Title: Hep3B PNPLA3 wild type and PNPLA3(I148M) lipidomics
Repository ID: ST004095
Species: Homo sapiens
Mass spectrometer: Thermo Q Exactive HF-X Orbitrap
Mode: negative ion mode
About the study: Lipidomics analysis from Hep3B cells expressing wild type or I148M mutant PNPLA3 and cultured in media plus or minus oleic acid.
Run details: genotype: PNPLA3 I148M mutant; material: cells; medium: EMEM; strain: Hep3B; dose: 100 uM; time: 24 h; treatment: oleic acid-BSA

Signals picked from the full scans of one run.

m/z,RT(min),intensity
901.5843,12.88,3.1e5
826.5015,12.91,2.9e5
756.5531,12.91,2.4e5
701.5841,12.96,2.5e5
302.8324,12.96,2.2e5
1532.0787,12.98,3.4e5
747.6170,13.00,2.7e5
766.4091,13.01,3.1e5
302.8283,13.01,2.0e5
701.5128,13.01,1.6e5
1575.1365,13.03,2.5e5
311.1686,13.03,2.4e5
773.7768,13.03,2.3e5
831.6426,13.03,2.2e5
1583.1060,13.03,2.0e5
425.4002,13.03,1.7e5
761.3840,13.04,2.8e5
890.5857,13.04,2.3e5
1044.8580,13.04,2.0e5
813.5536,13.06,1.7e5
829.5365,13.06,1.5e5
1484.0706,13.07,2.6e5
801.5650,13.07,2.3e5
1562.1071,13.07,2.3e5
1075.8860,13.07,1.8e5
817.5719,13.07,1.2e5
766.9508,13.09,2.9e5
1559.0958,13.09,2.1e5
719.5332,13.09,1.7e5
709.6466,13.10,3.2e5
664.5151,13.10,2.1e5
1582.1000,13.10,2.1e5
473.2825,13.10,2.0e5
481.3325,13.10,1.8e5
784.5115,13.12,2.7e5
652.5138,13.12,1.3e5
774.5333,13.12,8.6e4
1574.1365,13.13,1.5e5
826.5612,13.15,2.8e5
865.5793,13.15,2.2e5
704.5236,13.15,1.5e5
1327.8114,13.15,1.2e5
1616.1833,13.15,9.1e4
928.5274,13.15,7.6e4
924.5131,13.15,5.3e4
777.6107,13.16,3.0e5
873.5675,13.16,2.8e5
922.5124,13.16,7.3e4
1592.1756,13.16,5.7e4
649.5142,13.17,2.3e5
900.5851,13.17,1.6e5
820.5640,13.17,9.7e4
280.9830,13.17,6.2e4
299.2593,13.17,5.2e4
805.0054,13.17,4.0e4
966.5664,13.19,1.9e5
775.5954,13.19,9.4e4
772.5758,13.19,8.5e4
1549.1270,13.19,7.5e4
455.4108,13.19,5.6e4
882.5465,13.19,5.5e4
207.6531,13.19,4.9e4
945.5768,13.19,4.7e4
227.0922,13.19,4.6e4
242.1759,13.19,4.3e4
837.5446,13.21,2.3e5
960.5513,13.21,1.8e5
940.4856,13.21,1.1e5
821.5667,13.21,9.2e4
219.8783,13.21,5.0e4
645.1504,13.21,5.0e4
857.5349,13.22,1.4e5
924.5944,13.22,1.4e5
344.9791,13.22,8.1e4
878.5901,13.22,5.8e4
359.0709,13.22,4.6e4
878.5143,13.23,3.1e5
940.5507,13.23,1.3e5
838.5981,13.23,1.1e5
874.5704,13.23,1.0e5
1008.5388,13.23,6.2e4
1564.1515,13.23,5.2e4
727.6012,13.23,4.5e4
1530.1398,13.25,9.9e4
967.5698,13.25,9.2e4
863.5651,13.25,7.0e4
830.1633,13.25,6.8e4
748.6173,13.25,4.9e4
1618.1926,13.25,4.7e4
312.1721,13.25,4.0e4
277.1445,13.25,4.0e4
1379.8414,13.26,3.1e5
742.6002,13.26,1.1e5
837.6132,13.26,7.7e4
736.6787,13.26,7.3e4
742.9065,13.26,7.0e4
748.4723,13.26,6.3e4
831.0282,13.26,5.4e4
737.6728,13.26,4.3e4
1014.4882,13.26,4.1e4
750.5452,13.28,1.8e5
762.5997,13.28,1.8e5
742.6197,13.28,1.7e5
735.5826,13.28,1.5e5
214.1346,13.28,1.4e5
853.6439,13.28,1.3e5
946.5010,13.28,1.2e5
742.4615,13.28,1.1e5
811.5802,13.28,9.9e4
860.5908,13.28,7.6e4
1486.0823,13.28,6.4e4
748.5701,13.28,6.2e4
1504.1199,13.28,5.7e4
1008.4721,13.28,5.4e4
941.4893,13.28,5.3e4
297.1623,13.28,4.9e4
474.2862,13.28,4.4e4
822.5653,13.28,3.9e4
815.6050,13.29,2.6e5
732.5464,13.29,1.8e5
873.5004,13.29,1.4e5
825.6345,13.29,8.0e4
715.6129,13.29,7.7e4
742.1555,13.29,5.0e4
1098.8599,13.29,4.2e4
269.2123,13.29,4.0e4
1192.7571,13.31,2.0e5
216.8792,13.32,5.1e4
804.6464,13.32,4.5e4
915.5983,13.34,2.4e5
801.5729,13.34,2.0e5
934.5344,13.34,8.0e4
841.6256,13.34,4.9e4
840.5754,13.35,1.7e5
957.5697,13.37,2.1e5
777.6373,13.37,1.7e5
800.5612,13.37,9.6e4
830.1638,13.37,4.6e4
795.6346,13.38,1.0e5
214.3758,13.38,7.3e4
941.5553,13.38,7.1e4
622.5418,13.38,6.5e4
853.5788,13.38,5.0e4
1025.5578,13.38,4.7e4
629.4438,13.38,4.6e4
690.5301,13.38,4.5e4
686.5733,13.38,4.4e4
992.5807,13.38,4.1e4
862.5976,13.40,2.2e5
799.6109,13.40,1.4e5
812.5849,13.40,6.7e4
1034.5536,13.40,6.7e4
1345.7965,13.40,6.3e4
1030.8773,13.40,3.6e4
803.6276,13.41,9.6e4
778.6392,13.41,9.2e4
843.5928,13.41,8.6e4
842.5323,13.43,1.4e5
829.5901,13.43,1.1e5
1269.7499,13.43,9.7e4
925.5988,13.43,7.8e4
407.1688,13.43,7.3e4
910.5199,13.43,5.4e4
822.5277,13.43,5.1e4
595.3257,13.43,4.0e4
790.6160,13.44,1.4e5
873.6699,13.44,6.7e4
761.5171,13.46,7.2e4
868.6077,13.46,4.4e4
1218.7344,13.46,4.2e4
827.5927,13.47,3.9e4
789.6122,13.49,2.7e5
1353.8253,13.49,2.2e5
288.9365,13.49,5.2e4
848.5433,13.49,3.7e4
1030.7049,13.50,8.4e4
1454.8742,13.52,5.7e4
904.6204,13.53,1.4e5
860.5591,13.55,9.2e4
655.4967,13.55,6.8e4
723.4865,13.55,5.6e4
704.5239,13.56,3.0e5
928.5500,13.58,4.3e4
674.5133,13.59,2.2e5
878.5885,13.59,5.4e4
1066.6724,13.61,1.8e5
1251.7932,13.61,9.7e4
877.5823,13.61,5.4e4
915.5980,13.62,1.9e5
687.5224,13.62,8.8e4
859.6227,13.62,5.7e4
930.5447,13.62,4.6e4
211.0972,13.62,4.5e4
484.4454,13.62,4.0e4
645.1508,13.62,3.7e4
824.5424,13.64,2.1e5
862.5578,13.64,1.6e5
892.5313,13.64,5.3e4
267.0099,13.64,3.6e4
860.5457,13.65,1.8e5
568.5314,13.65,1.5e5
841.6486,13.65,1.2e5
866.5166,13.65,9.4e4
874.6095,13.65,9.3e4
954.5679,13.65,8.7e4
214.3750,13.65,7.4e4
610.5416,13.65,7.0e4
941.6111,13.65,7.0e4
928.5309,13.65,4.5e4
798.5275,13.67,3.3e5
886.5812,13.67,3.3e5
898.5150,13.67,2.2e5
912.5963,13.67,1.0e5
409.3112,13.67,4.0e4
598.5420,13.67,3.6e4
904.5303,13.68,3.3e5
1244.7496,13.68,1.0e5
769.6417,13.68,6.8e4
847.6170,13.68,6.4e4
1542.1471,13.68,6.1e4
831.5575,13.68,5.6e4
1528.1309,13.68,5.4e4
784.5870,13.68,5.0e4
1560.0981,13.68,4.8e4
1500.1014,13.68,4.8e4
768.1849,13.68,4.7e4
860.4980,13.68,4.6e4
816.6072,13.68,3.9e4
920.5021,13.68,3.8e4
972.5186,13.70,1.2e5
1538.1180,13.70,1.1e5
966.5017,13.70,9.6e4
852.5162,13.70,7.4e4
853.5241,13.70,6.5e4
774.8017,13.70,6.5e4
762.3856,13.70,6.2e4
950.6099,13.70,5.2e4
1034.4888,13.70,5.1e4
1040.5050,13.70,4.6e4
763.3751,13.70,4.4e4
666.5102,13.71,8.7e4
950.5244,13.71,4.2e4
215.1286,13.73,4.3e4
887.5835,13.74,1.5e5
828.5761,13.74,1.5e5
867.5937,13.74,9.9e4
808.5779,13.74,5.3e4
239.1287,13.74,3.7e4
1253.7547,13.76,9.3e4
202.9285,13.77,6.1e4
948.5507,13.77,3.7e4
681.5127,13.79,1.1e5
637.5056,13.79,8.6e4
888.5795,13.79,8.2e4
1367.8413,13.80,1.1e5
749.4998,13.80,9.5e4
1329.8022,13.82,9.8e4
819.5331,13.82,4.8e4
818.5359,13.83,1.3e5
886.5205,13.83,5.4e4
1180.7595,13.83,4.6e4
329.2335,13.83,3.9e4
1248.3089,13.83,3.9e4
716.6174,13.83,3.9e4
551.5414,13.83,3.9e4
304.9140,13.85,8.1e4
1399.8683,13.85,7.6e4
803.5646,13.86,2.0e5
1014.7110,13.86,1.7e5
241.9961,13.86,1.1e5
233.9304,13.86,8.5e4
916.5311,13.86,4.6e4
850.5569,13.86,4.0e4
838.5975,13.88,2.2e5
848.5425,13.88,1.2e5
1480.8899,13.88,1.2e5
594.5474,13.88,8.5e4
891.6817,13.88,4.6e4
962.6796,13.89,5.4e4
1218.7327,13.89,4.9e4
956.6137,13.89,4.4e4
1438.8790,13.91,3.0e5
864.6136,13.91,1.7e5
724.5206,13.91,1.1e5
1177.7658,13.91,1.1e5
1249.3082,13.91,4.4e4
600.5132,13.92,3.1e5
564.5363,13.92,2.9e5
627.5321,13.92,2.3e5
840.5750,13.92,2.0e5
868.6055,13.92,9.9e4
866.5892,13.94,1.8e5
226.9656,13.94,9.6e4
636.5585,13.94,8.0e4
704.5455,13.94,6.9e4
808.5812,13.94,4.2e4
295.2279,13.94,3.6e4
870.6214,13.96,6.0e4
888.6783,13.96,4.9e4
715.5288,13.96,3.8e4
667.5139,13.96,3.8e4
694.5994,13.96,3.7e4
329.0327,13.97,1.7e5
1277.8105,13.97,1.2e5
232.9864,13.97,1.0e5
741.5437,13.97,5.1e4
220.8772,13.98,6.3e4
707.5296,13.98,5.3e4
384.9354,14.00,1.6e5
310.9311,14.00,9.9e4
378.9184,14.00,6.9e4
1227.7401,14.00,4.7e4
775.5157,14.00,4.7e4
234.9292,14.00,4.7e4
869.6102,14.00,4.2e4
228.9055,14.01,1.9e5
316.9478,14.01,8.7e4
294.9517,14.01,4.8e4
1118.6660,14.01,3.8e4
1341.8249,14.01,3.6e4
271.0161,14.03,1.6e5
219.8783,14.03,6.6e4
1303.7872,14.03,6.6e4
216.8793,14.03,5.7e4
1153.7629,14.03,4.3e4
300.0965,14.05,1.1e5
858.5798,14.05,7.5e4
777.5502,14.05,7.1e4
647.4661,14.05,5.5e4
446.9058,14.05,4.5e4
212.9645,14.05,3.9e4
244.9006,14.05,3.6e4
792.6084,14.06,1.2e5
222.8779,14.06,9.1e4
766.5876,14.06,7.9e4
452.9229,14.06,3.7e4
862.6085,14.08,1.8e5
868.6525,14.08,5.5e4
212.9105,14.09,1.3e5
904.6192,14.09,9.5e4
718.5397,14.09,8.1e4
236.9300,14.09,7.3e4
657.4751,14.09,5.2e4
1075.8841,14.09,4.7e4
514.8932,14.09,3.9e4
859.5857,14.11,1.7e5
753.5772,14.11,1.5e5
930.5467,14.11,1.3e5
988.6954,14.11,6.9e4
737.5812,14.11,6.7e4
719.5863,14.11,6.6e4
238.9320,14.11,3.7e4
430.0691,14.11,3.7e4
924.5290,14.12,8.1e4
264.9344,14.12,7.7e4
998.5336,14.12,6.8e4
204.9400,14.12,5.8e4
1150.7480,14.12,4.9e4
685.5898,14.14,1.7e5
730.5644,14.14,1.6e5
742.6319,14.14,6.1e4
714.5449,14.14,4.4e4
1126.7475,14.14,3.7e4
662.5735,14.15,2.2e5
917.6134,14.15,1.5e5
912.5724,14.15,1.2e5
248.9725,14.15,1.2e5
861.5921,14.15,5.2e4
992.5160,14.15,4.6e4
314.1123,14.15,4.1e4
980.5615,14.15,3.8e4
539.5052,14.15,3.7e4
250.9646,14.17,5.5e4
772.5721,14.17,4.4e4
665.6205,14.17,4.2e4
932.6397,14.18,8.6e4
898.5142,14.18,7.6e4
972.5179,14.18,7.0e4
1040.5053,14.18,4.9e4
959.5863,14.18,3.8e4
1397.8521,14.20,2.8e5
904.5308,14.20,1.8e5
299.9191,14.20,1.4e5
778.6364,14.20,8.3e4
811.5819,14.20,8.1e4
966.5015,14.20,6.9e4
817.6158,14.20,6.7e4
232.9308,14.20,5.4e4
1034.4882,14.20,4.8e4
882.5418,14.20,4.3e4
674.4847,14.20,3.8e4
1164.7625,14.22,3.2e5
840.6134,14.22,2.3e5
769.6247,14.22,1.3e5
865.5781,14.22,8.6e4
1351.8447,14.22,7.3e4
1024.6612,14.23,2.7e5
965.6203,14.23,5.3e4
482.3352,14.23,4.6e4
897.6321,14.24,2.2e5
